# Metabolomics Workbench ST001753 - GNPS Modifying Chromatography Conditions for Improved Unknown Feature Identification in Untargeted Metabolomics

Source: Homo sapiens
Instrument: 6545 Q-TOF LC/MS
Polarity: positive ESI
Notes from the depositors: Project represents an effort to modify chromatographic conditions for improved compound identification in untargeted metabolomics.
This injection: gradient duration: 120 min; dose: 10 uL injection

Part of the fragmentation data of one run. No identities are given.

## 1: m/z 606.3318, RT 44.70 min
msms = {606.333: 100.0, 251.150: 96.1, 549.791: 41.7, 166.061: 21.6, 86.096: 17.5, 597.826: 15.7, 234.122: 13.8, 437.226: 13.3, 550.287: 12.9, 252.153: 12.4}

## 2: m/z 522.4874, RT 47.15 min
msms = {177.119: 100.0, 175.118: 87.4, 425.119: 65.5, 410.122: 62.3, 504.509: 53.5, 45.034: 44.3, 461.284: 34.1, 493.191: 31.3, 365.090: 29.2, 73.977: 20.3}

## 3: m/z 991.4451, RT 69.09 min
msms = {86.096: 100.0, 874.487: 75.1, 148.060: 49.4, 104.052: 49.3, 761.403: 38.9, 875.498: 34.4, 981.710: 33.8, 979.631: 32.6, 957.320: 32.1, 985.790: 31.6}

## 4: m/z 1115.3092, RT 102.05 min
msms = {1074.675: 100.0, 1113.313: 87.3, 86.096: 85.3, 1096.560: 85.1, 1115.306: 77.2, 1058.142: 72.6, 1033.226: 71.5, 187.076: 66.7, 129.103: 64.1, 1074.786: 62.0}

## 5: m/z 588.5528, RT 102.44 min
msms = {588.550: 100.0, 283.263: 27.5, 297.261: 9.4, 459.326: 5.7, 255.229: 5.6, 116.082: 5.5, 341.130: 4.4, 544.473: 3.8, 269.244: 3.4, 227.192: 3.1}
